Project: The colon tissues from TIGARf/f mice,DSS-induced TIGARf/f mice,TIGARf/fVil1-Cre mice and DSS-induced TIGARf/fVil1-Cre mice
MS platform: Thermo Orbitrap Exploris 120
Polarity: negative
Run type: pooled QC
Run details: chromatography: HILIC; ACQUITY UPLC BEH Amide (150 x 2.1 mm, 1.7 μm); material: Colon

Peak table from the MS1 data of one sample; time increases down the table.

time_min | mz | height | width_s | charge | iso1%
7.93 | 108.0316 | 5.1e4 | 5 | - | -
7.93 | 119.0236 | 4.6e4 | 5 | 1 | 13
7.93 | 117.9287 | 4.3e4 | 4 | 1 | 10
7.93 | 79.0176 | 4.2e4 | 5 | - | -
7.93 | 82.0285 | 3.7e4 | 5 | - | -
7.93 | 96.0091 | 3.3e4 | 19 | - | -
7.94 | 84.9907 | 1.4e5 | 3 | - | -
7.94 | 112.0517 | 1.1e5 | 5 | - | -
7.94 | 145.0268 | 7.0e4 | 5 | - | -
7.94 | 112.9225 | 7.0e4 | 8 | - | -
7.94 | 92.0254 | 6.8e4 | 8 | 1 | 6
7.94 | 80.9168 | 4.8e4 | 17 | - | -
7.95 | 110.9853 | 3.7e4 | 7 | - | -
7.95 | 74.0247 | 5.0e4 | 1 | - | -
7.97 | 119.9470 | 4.4e4 | 3 | - | -
7.97 | 130.9922 | 3.9e4 | 6 | - | -
7.98 | 96.9695 | 4.8e4 | 7 | - | -
7.99 | 83.0251 | 1.5e5 | 8 | - | -
7.99 | 93.0095 | 5.8e4 | 15 | - | -
7.99 | 127.0017 | 3.6e4 | 2 | - | -
7.99 | 95.0251 | 3.4e4 | 4 | - | -
8.01 | 71.0139 | 1.3e5 | 2 | - | -
8.01 | 74.0248 | 4.8e4 | 3 | - | -
8.01 | 78.9590 | 2.3e5 | 2 | - | -
8.01 | 112.0517 | 1.0e5 | 5 | - | -
8.02 | 98.0248 | 6.3e4 | 9 | - | -
8.02 | 126.0309 | 3.6e4 | 4 | - | -
8.03 | 117.0207 | 6.4e4 | 6 | - | -
8.03 | 74.0248 | 5.0e4 | 4 | - | -
8.04 | 96.9696 | 2.9e5 | 2 | - | -
8.04 | 112.0153 | 7.2e4 | 2 | - | -
8.04 | 102.0277 | 5.1e4 | 2 | 1 | 3
8.04 | 76.9700 | 4.2e4 | 5 | - | -
8.06 | 71.0139 | 2.2e5 | 5 | 1 | 4
8.06 | 88.0404 | 1.7e5 | 5 | - | -
8.06 | 88.9880 | 1.6e5 | 6 | 1 | 3
8.06 | 135.0424 | 1.4e5 | 2 | - | -
8.06 | 73.0295 | 1.4e5 | 6 | - | -
8.06 | 80.0016 | 9.3e4 | 2 | - | -
8.06 | 72.9931 | 7.3e4 | 17 | - | -
8.06 | 109.0156 | 7.2e4 | 19 | - | -
8.06 | 112.9993 | 4.6e4 | 6 | - | -
8.06 | 129.0194 | 4.1e4 | 9 | 1 | 5
8.06 | 120.9808 | 3.7e4 | 2 | - | -
8.06 | 75.0088 | 9.0e4 | 10 | - | -
8.06 | 135.0298 | 7.1e4 | 5 | 1 | 4
8.07 | 103.0037 | 7.1e4 | 9 | - | -
8.07 | 110.9853 | 3.7e4 | 3 | - | -
8.08 | 136.8917 | 1.1e5 | 1 | - | -
8.08 | 111.0200 | 7.3e4 | 3 | - | -
8.08 | 72.9931 | 6.9e4 | 39 | - | -
8.09 | 80.0016 | 9.2e4 | 2 | - | -
8.09 | 132.8679 | 3.3e4 | 4 | - | -
8.10 | 118.0160 | 6.0e4 | 7 | - | -
8.10 | 104.0128 | 3.4e4 | 3 | - | -
8.11 | 136.8917 | 1.2e5 | 4 | - | -
8.11 | 136.0265 | 5.9e4 | 3 | - | -
8.11 | 155.0017 | 5.7e4 | 16 | - | -
8.12 | 112.0517 | 2.0e5 | 6 | - | -
8.12 | 76.9700 | 4.1e4 | 6 | - | -
8.13 | 111.0200 | 7.6e4 | 2 | - | -
8.13 | 112.9225 | 6.7e4 | 5 | - | -
8.13 | 95.0251 | 3.3e4 | 3 | - | -
8.13 | 117.0208 | 5.9e4 | 5 | - | -
8.13 | 126.0309 | 3.9e4 | 5 | - | -
8.14 | 88.0404 | 1.1e5 | 2 | - | -
8.15 | 135.0430 | 1.4e5 | 2 | - | -
8.15 | 101.0608 | 6.5e4 | 6 | - | -
8.15 | 73.0295 | 1.4e5 | 4 | - | -
8.16 | 103.0037 | 5.3e4 | 4 | - | -
8.16 | 117.9287 | 3.3e4 | 3 | - | -
8.16 | 98.0248 | 5.9e4 | 3 | - | -
8.17 | 74.0248 | 4.5e4 | 5 | - | -
8.18 | 126.0309 | 4.1e4 | 6 | - | -
8.18 | 116.9286 | 2.6e5 | 5 | - | -
8.18 | 111.0200 | 7.9e4 | 9 | - | -
8.18 | 95.0251 | 3.7e4 | 6 | - | -
8.19 | 92.0254 | 6.3e4 | 4 | - | -
8.20 | 136.0265 | 6.3e4 | 15 | - | -
8.20 | 87.0087 | 3.5e4 | 20 | - | -
8.21 | 112.9225 | 6.9e4 | 7 | - | -
8.22 | 103.0037 | 4.3e4 | 2 | - | -
8.22 | 112.9993 | 4.2e4 | 16 | 1 | 4
8.23 | 76.9700 | 4.0e4 | 9 | - | -
8.23 | 101.0244 | 2.5e5 | 7 | - | -
8.23 | 112.0517 | 2.1e5 | 2 | - | -
8.23 | 96.9601 | 6.1e4 | 2 | - | -
8.24 | 115.0037 | 3.0e5 | 4 | - | -
8.24 | 132.0303 | 9.5e4 | 6 | - | -
8.25 | 74.0248 | 4.4e4 | 4 | - | -
8.26 | 136.8917 | 8.4e4 | 1 | - | -
8.26 | 75.0088 | 7.7e4 | 3 | - | -
8.26 | 73.0295 | 1.4e5 | 4 | - | -
8.26 | 103.0037 | 4.4e4 | 2 | - | -
8.27 | 112.0517 | 2.1e5 | 2 | 1 | 5
8.27 | 71.0139 | 1.0e5 | 4 | - | -
8.27 | 80.0016 | 8.7e4 | 4 | - | -
8.28 | 136.8917 | 8.1e4 | 10 | - | -
8.28 | 155.0017 | 5.9e4 | 7 | 1 | 4
8.28 | 126.0309 | 3.8e4 | 4 | - | -
8.29 | 92.0254 | 6.1e4 | 3 | - | -
8.29 | 146.9589 | 3.9e4 | 7 | - | -
8.30 | 116.9286 | 2.5e5 | 7 | - | -
8.30 | 80.0016 | 8.7e4 | 2 | - | -
8.30 | 118.0160 | 5.9e4 | 8 | - | -
8.30 | 98.0248 | 5.9e4 | 5 | - | -
8.30 | 93.0095 | 5.5e4 | 5 | - | -
8.32 | 112.0153 | 7.2e4 | 7 | - | -
8.32 | 103.0037 | 4.1e4 | 2 | - | -
8.33 | 73.0295 | 1.3e5 | 3 | - | -
8.33 | 75.0088 | 7.4e4 | 3 | - | -
8.33 | 93.0094 | 5.3e4 | 4 | - | -
8.34 | 101.0608 | 6.7e4 | 3 | - | -
8.34 | 146.9587 | 3.3e4 | 9 | - | -
8.34 | 96.9601 | 4.6e4 | 11 | - | -
8.35 | 75.0088 | 7.5e4 | 5 | - | -
8.35 | 112.9225 | 6.5e4 | 5 | - | -
8.35 | 98.0248 | 5.8e4 | 2 | - | -
8.35 | 76.9700 | 3.9e4 | 1 | - | -
8.35 | 115.0037 | 2.5e5 | 5 | - | -
8.35 | 111.0200 | 7.7e4 | 2 | - | -
8.35 | 126.0309 | 3.8e4 | 2 | - | -
8.36 | 94.9806 | 1.6e5 | 9 | - | -
8.36 | 132.0302 | 6.4e4 | 5 | - | -
8.36 | 95.0251 | 3.3e4 | 5 | - | -
8.36 | 112.0517 | 2.0e5 | 3 | - | -
8.36 | 73.0295 | 1.3e5 | 3 | - | -
8.36 | 71.0139 | 9.9e4 | 4 | - | -
8.36 | 112.9225 | 6.8e4 | 5 | - | -
8.36 | 76.9700 | 4.0e4 | 2 | - | -
8.37 | 111.0200 | 7.2e4 | 3 | - | -
8.37 | 118.0159 | 5.2e4 | 2 | - | -
8.38 | 101.0608 | 6.6e4 | 4 | - | -
8.38 | 103.0037 | 4.0e4 | 4 | - | -
8.39 | 96.0203 | 1.8e5 | 10 | - | -
8.40 | 80.0016 | 9.1e4 | 2 | 1 | 4
8.40 | 143.1078 | 5.6e4 | 34 | - | -
8.40 | 109.0156 | 6.7e4 | 10 | - | -
8.40 | 92.0254 | 6.2e4 | 4 | - | -
8.41 | 116.9286 | 2.5e5 | 5 | - | -
8.41 | 112.0155 | 7.1e4 | 2 | - | -
8.41 | 95.0251 | 3.9e4 | 3 | - | -
8.42 | 88.9880 | 5.7e4 | 8 | - | -
8.42 | 103.0037 | 4.1e4 | 2 | - | -
8.43 | 115.0037 | 2.4e5 | 1 | - | -
8.43 | 101.0244 | 2.3e5 | 10 | - | -
8.43 | 112.0517 | 2.0e5 | 6 | - | -
8.43 | 73.0295 | 1.3e5 | 3 | - | -
8.43 | 101.0608 | 6.8e4 | 7 | - | -
8.43 | 126.0309 | 3.8e4 | 2 | - | -
8.44 | 98.0248 | 5.8e4 | 5 | - | -
8.44 | 93.0094 | 4.9e4 | 5 | - | -
8.45 | 71.0139 | 9.8e4 | 7 | - | -
8.45 | 155.0017 | 5.7e4 | 9 | - | -
8.45 | 76.9700 | 4.1e4 | 4 | - | -
8.45 | 116.9286 | 2.5e5 | 3 | - | -
8.45 | 115.0037 | 2.4e5 | 4 | - | -
8.46 | 123.9021 | 4.1e4 | 6 | - | -
8.47 | 80.0016 | 8.4e4 | 2 | - | -
8.47 | 88.0404 | 7.3e4 | 7 | - | -
8.47 | 92.0254 | 6.4e4 | 7 | - | -
8.47 | 118.0160 | 5.8e4 | 11 | - | -
8.47 | 145.0268 | 5.7e4 | 5 | - | -
8.48 | 98.0248 | 6.1e4 | 8 | - | -
8.49 | 126.0309 | 3.9e4 | 6 | - | -
8.50 | 80.0016 | 8.4e4 | 3 | - | -
8.50 | 112.0153 | 7.4e4 | 9 | - | -
8.50 | 112.9993 | 4.0e4 | 13 | - | -
8.51 | 146.9588 | 3.7e4 | 8 | - | -
8.51 | 115.0037 | 2.2e5 | 2 | - | -
8.51 | 101.0244 | 2.0e5 | 2 | - | -
8.51 | 112.9225 | 6.5e4 | 5 | - | -
8.51 | 74.0248 | 4.1e4 | 20 | - | -
8.52 | 116.9286 | 2.5e5 | 3 | - | -
8.52 | 73.0295 | 1.3e5 | 3 | - | -
8.52 | 155.0017 | 6.1e4 | 3 | - | -
8.52 | 148.9702 | 5.4e4 | 26 | - | -
8.52 | 76.9700 | 3.9e4 | 3 | - | -
8.53 | 88.9880 | 5.9e4 | 6 | - | -
8.53 | 109.0156 | 4.8e4 | 1 | - | -
8.53 | 118.9926 | 4.0e4 | 13 | - | -
8.54 | 71.0139 | 9.1e4 | 1 | - | -
8.54 | 75.0088 | 7.7e4 | 3 | - | -
8.54 | 112.9225 | 6.3e4 | 22 | - | -
8.54 | 119.9470 | 4.9e4 | 29 | - | -
8.54 | 116.9286 | 2.5e5 | 8 | - | -
8.54 | 76.9700 | 4.2e4 | 1 | - | -
8.54 | 146.9595 | 3.3e4 | 1 | - | -
8.55 | 112.0517 | 1.8e5 | 3 | - | -
8.55 | 103.0037 | 4.1e4 | 4 | - | -
8.56 | 115.0037 | 2.3e5 | 2 | - | -
8.56 | 73.0295 | 1.3e5 | 2 | - | -
8.56 | 109.0156 | 6.6e4 | 4 | - | -
8.56 | 127.0013 | 3.7e4 | 30 | - | -
8.57 | 80.0016 | 8.5e4 | 4 | 1 | 5
8.57 | 130.9922 | 3.4e4 | 39 | - | -
8.58 | 145.0268 | 5.8e4 | 55 | - | -
8.59 | 96.0203 | 1.8e5 | 23 | - | -
8.59 | 98.0248 | 5.8e4 | 2 | - | -
8.59 | 118.0160 | 5.6e4 | 2 | - | -
8.60 | 112.0517 | 1.7e5 | 2 | - | -
8.61 | 96.9601 | 3.6e4 | 1 | - | -
8.61 | 94.9806 | 1.7e5 | 11 | - | -
8.61 | 75.0088 | 7.0e4 | 2 | - | -
8.62 | 111.0200 | 6.8e4 | 3 | - | -
8.62 | 119.9470 | 4.3e4 | 12 | - | -
8.62 | 103.0037 | 4.3e4 | 1 | - | -
8.63 | 112.0517 | 1.7e5 | 5 | - | -
8.63 | 73.0295 | 1.4e5 | 5 | - | -
8.63 | 148.9702 | 5.2e4 | 4 | - | -
8.64 | 101.0244 | 2.3e5 | 8 | - | -
8.64 | 71.0139 | 8.9e4 | 5 | - | -
8.64 | 88.9880 | 7.5e4 | 2 | - | -
8.64 | 112.0153 | 7.2e4 | 6 | - | -
8.64 | 98.0248 | 5.8e4 | 10 | - | -
8.65 | 76.9700 | 4.0e4 | 2 | - | -
8.66 | 126.0309 | 4.0e4 | 12 | - | -
8.67 | 73.0295 | 1.3e5 | 3 | - | -
8.67 | 75.0088 | 7.3e4 | 5 | - | -
8.67 | 101.0608 | 7.2e4 | 12 | - | -
8.67 | 95.0251 | 3.8e4 | 5 | - | -
8.68 | 80.0016 | 8.9e4 | 3 | - | -
8.68 | 112.0153 | 7.3e4 | 14 | - | -
8.68 | 92.0254 | 6.0e4 | 3 | - | -
8.68 | 118.0160 | 5.5e4 | 5 | - | -
8.68 | 154.0622 | 3.9e4 | 84 | - | -
8.68 | 112.9993 | 3.9e4 | 6 | 1 | 5
8.69 | 116.9286 | 2.4e5 | 2 | - | -
8.69 | 109.0156 | 6.4e4 | 6 | - | -
8.69 | 93.0094 | 4.7e4 | 5 | - | -
8.69 | 135.0428 | 1.3e5 | 2 | - | -
8.69 | 111.0200 | 6.8e4 | 3 | - | -
8.70 | 155.0017 | 6.1e4 | 1 | - | -
8.71 | 109.0156 | 4.7e4 | 3 | - | -
8.72 | 146.9597 | 4.2e4 | 4 | - | -
8.72 | 118.9927 | 4.0e4 | 4 | - | -
8.73 | 93.0207 | 2.6e5 | 2 | - | -
8.73 | 112.0517 | 1.6e5 | 15 | - | -
8.73 | 88.0404 | 6.4e4 | 1 | - | -
8.73 | 155.0017 | 6.0e4 | 5 | - | -
8.74 | 116.9286 | 2.5e5 | 2 | - | -
8.74 | 73.0295 | 1.4e5 | 2 | - | -
8.74 | 103.0037 | 4.4e4 | 4 | - | -
8.75 | 135.0425 | 1.2e5 | 9 | - | -
8.76 | 123.9021 | 6.4e4 | 3 | - | -
8.76 | 88.0404 | 6.3e4 | 3 | - | -
8.76 | 132.8679 | 5.9e4 | 6 | - | -
8.77 | 92.0254 | 6.1e4 | 6 | - | -
8.78 | 80.0016 | 8.2e4 | 4 | - | -
8.78 | 109.0156 | 6.5e4 | 4 | - | -
8.78 | 126.0309 | 4.0e4 | 3 | - | -
8.78 | 96.9601 | 3.3e4 | 3 | - | -
8.78 | 96.0091 | 3.2e4 | 57 | - | -
8.79 | 103.0037 | 5.0e4 | 3 | - | -
8.79 | 72.9931 | 4.5e4 | 17 | - | -
8.79 | 76.9700 | 4.4e4 | 3 | - | -
8.79 | 94.9806 | 1.8e5 | 11 | - | -
8.79 | 83.0251 | 1.5e5 | 136 | - | -
8.79 | 136.8917 | 9.3e4 | 40 | - | -
8.80 | 115.0037 | 2.7e5 | 11 | - | -
8.80 | 87.0087 | 3.8e4 | 33 | - | -
8.80 | 134.8947 | 2.8e5 | 61 | - | -
8.80 | 71.0139 | 9.4e4 | 5 | - | -
8.80 | 155.0017 | 6.4e4 | 4 | - | -
8.81 | 75.0088 | 7.5e4 | 7 | - | -
8.81 | 95.0251 | 4.6e4 | 6 | 1 | 7
8.81 | 109.0156 | 4.8e4 | 1 | - | -
8.82 | 73.0295 | 1.3e5 | 5 | - | -
8.82 | 88.0404 | 6.3e4 | 26 | - | -
8.82 | 98.0248 | 6.0e4 | 3 | - | -
8.83 | 89.0244 | 3.1e5 | 3 | - | -
8.83 | 95.0251 | 4.4e4 | 4 | - | -
8.83 | 101.0608 | 6.8e4 | 9 | - | -
8.83 | 76.9700 | 4.1e4 | 4 | - | -
8.83 | 74.0248 | 4.0e4 | 4 | - | -
8.84 | 126.0309 | 3.9e4 | 4 | - | -
8.85 | 96.9601 | 3.2e4 | 3 | - | -
8.87 | 109.0156 | 6.6e4 | 5 | - | -
8.88 | 80.0016 | 8.6e4 | 3 | - | -
8.88 | 76.9700 | 4.1e4 | 2 | - | -
8.88 | 112.9993 | 4.0e4 | 9 | - | -
8.88 | 96.9601 | 3.4e4 | 4 | - | -
8.88 | 71.0139 | 7.9e4 | 2 | - | -
8.88 | 112.0153 | 7.3e4 | 5 | - | -
8.89 | 98.0248 | 5.8e4 | 5 | - | -
8.89 | 93.0095 | 5.4e4 | 9 | - | -
8.89 | 118.9928 | 4.1e4 | 3 | - | -
8.89 | 126.0309 | 3.9e4 | 4 | - | -
8.89 | 73.0295 | 1.3e5 | 2 | - | -
8.90 | 94.9806 | 1.8e5 | 7 | - | -
8.90 | 111.0200 | 7.1e4 | 8 | - | -
8.90 | 89.0244 | 3.1e5 | 7 | - | -
8.90 | 115.0401 | 3.2e4 | 4 | - | -
8.91 | 76.9700 | 3.9e4 | 1 | - | -
8.91 | 115.0037 | 1.7e5 | 6 | - | -
8.92 | 73.0295 | 1.4e5 | 3 | - | -
8.92 | 74.0248 | 3.5e4 | 4 | - | -
8.92 | 155.0017 | 6.5e4 | 10 | - | -
8.92 | 112.9225 | 6.1e4 | 13 | - | -
8.93 | 112.0153 | 6.4e4 | 1 | - | -
8.94 | 109.0156 | 7.1e4 | 6 | - | -
8.94 | 92.0254 | 6.3e4 | 9 | - | -
8.95 | 116.9286 | 2.5e5 | 15 | - | -
8.95 | 71.0139 | 7.3e4 | 5 | - | -
8.95 | 112.9992 | 3.8e4 | 4 | 1 | 6
8.96 | 76.9700 | 4.2e4 | 5 | - | -
8.96 | 126.0309 | 3.8e4 | 3 | - | -
8.97 | 118.0160 | 5.5e4 | 2 | 1 | 16
8.98 | 75.0088 | 7.2e4 | 5 | - | -
8.98 | 118.9926 | 4.0e4 | 24 | - | -
8.98 | 95.0251 | 4.0e4 | 4 | - | -
8.99 | 89.0244 | 3.0e5 | 1 | - | -
8.99 | 73.0295 | 1.3e5 | 1 | - | -
8.99 | 126.0309 | 3.9e4 | 2 | - | -
8.99 | 94.9806 | 1.8e5 | 1 | - | -
8.99 | 101.0608 | 7.1e4 | 7 | - | -
8.99 | 143.1078 | 5.9e4 | 29 | - | -
9.00 | 145.0983 | 5.5e4 | 1 | - | -
9.00 | 133.0143 | 2.9e5 | 12 | - | -
9.00 | 146.9590 | 3.5e4 | 8 | - | -
9.01 | 98.0248 | 6.2e4 | 6 | - | -
9.01 | 74.0248 | 3.5e4 | 3 | - | -
9.01 | 76.9700 | 4.2e4 | 1 | - | -
9.02 | 101.0244 | 1.9e5 | 15 | - | -
9.02 | 115.0037 | 1.5e5 | 2 | - | -
9.02 | 73.0295 | 1.4e5 | 4 | - | -
9.02 | 112.0517 | 1.3e5 | 4 | - | -
9.02 | 119.9470 | 4.1e4 | 14 | - | -
9.02 | 103.0037 | 4.0e4 | 7 | - | -
9.04 | 127.0016 | 3.3e4 | 3 | - | -
9.05 | 95.0251 | 3.7e4 | 5 | - | -
9.06 | 96.0203 | 1.7e5 | 21 | - | -
9.06 | 80.0016 | 8.5e4 | 4 | - | -
9.06 | 118.0160 | 5.7e4 | 11 | - | -
9.07 | 145.0983 | 2.4e5 | 10 | 1 | 7
9.07 | 135.0424 | 1.3e5 | 15 | - | -
9.07 | 109.0156 | 6.9e4 | 10 | - | -
9.07 | 92.0254 | 6.4e4 | 9 | - | -
9.07 | 136.0265 | 6.1e4 | 65 | - | -
9.07 | 76.9700 | 4.3e4 | 7 | - | -
9.07 | 126.0309 | 4.0e4 | 5 | - | -
9.07 | 96.9601 | 3.2e4 | 5 | - | -
9.08 | 98.0248 | 5.9e4 | 6 | - | -
9.08 | 74.0248 | 3.5e4 | 4 | - | -
9.08 | 71.0139 | 7.0e4 | 2 | - | -
9.08 | 111.0200 | 6.7e4 | 5 | - | -
9.09 | 143.1078 | 5.9e4 | 18 | - | -
9.09 | 96.9601 | 3.3e4 | 1 | - | -
9.10 | 115.0037 | 1.3e5 | 3 | - | -
9.10 | 94.9806 | 1.8e5 | 8 | - | -
9.11 | 126.0309 | 3.7e4 | 1 | - | -
9.11 | 96.9601 | 3.4e4 | 3 | - | -
9.11 | 74.0248 | 3.4e4 | 5 | - | -
9.11 | 116.9286 | 2.6e5 | 8 | - | -
9.12 | 75.0088 | 7.2e4 | 2 | - | -
9.13 | 134.0473 | 2.4e5 | 99 | - | -
9.13 | 135.0430 | 1.2e5 | 2 | - | -
9.15 | 112.0517 | 1.3e5 | 2 | - | -
9.15 | 95.0251 | 3.8e4 | 3 | - | -
9.16 | 89.0244 | 2.9e5 | 4 | - | -
9.17 | 111.0200 | 6.4e4 | 5 | - | -
9.17 | 76.9700 | 4.4e4 | 3 | - | -
9.17 | 126.0309 | 4.3e4 | 4 | - | -
9.17 | 103.0037 | 3.6e4 | 5 | - | -
9.17 | 73.0295 | 1.3e5 | 3 | - | -
9.17 | 155.0017 | 6.5e4 | 9 | - | -
9.18 | 116.9286 | 2.6e5 | 4 | - | -
9.19 | 93.0207 | 2.7e5 | 1 | - | -
9.19 | 112.0517 | 1.2e5 | 1 | - | -
9.19 | 71.0139 | 6.9e4 | 1 | - | -
9.19 | 112.9225 | 6.0e4 | 10 | - | -
9.19 | 103.0037 | 3.3e4 | 6 | - | -
9.20 | 98.0248 | 5.8e4 | 5 | - | -
9.20 | 148.9702 | 5.2e4 | 24 | - | -
9.20 | 133.0143 | 2.1e5 | 9 | - | -
9.20 | 94.9806 | 1.8e5 | 7 | - | -
9.20 | 115.0037 | 1.2e5 | 2 | - | -
9.20 | 111.0200 | 6.6e4 | 6 | - | -
9.20 | 74.0248 | 3.4e4 | 3 | - | -
9.21 | 146.9589 | 3.7e4 | 17 | - | -
9.21 | 73.0295 | 1.3e5 | 3 | - | -
9.21 | 148.9701 | 5.1e4 | 3 | - | -
9.21 | 126.0309 | 4.1e4 | 3 | - | -
9.22 | 89.0244 | 2.9e5 | 2 | - | -
9.23 | 92.0254 | 6.1e4 | 5 | - | -
9.23 | 119.9470 | 4.5e4 | 50 | - | -
9.23 | 74.0248 | 3.4e4 | 5 | - | -
9.24 | 112.0154 | 7.2e4 | 3 | - | -
9.24 | 71.0139 | 6.4e4 | 9 | - | -
9.24 | 118.0160 | 5.2e4 | 5 | - | -
9.25 | 116.9286 | 2.6e5 | 4 | - | -
9.25 | 112.0517 | 1.2e5 | 2 | - | -
9.25 | 80.0016 | 8.6e4 | 3 | - | -
9.25 | 130.9922 | 3.5e4 | 27 | - | -
9.25 | 146.9587 | 3.4e4 | 12 | - | -
9.26 | 96.0203 | 1.7e5 | 13 | - | -
9.27 | 76.9700 | 4.5e4 | 6 | - | -
9.27 | 93.0094 | 4.4e4 | 2 | - | -
9.27 | 98.0248 | 5.7e4 | 14 | - | -
9.27 | 88.0404 | 5.1e4 | 64 | - | -
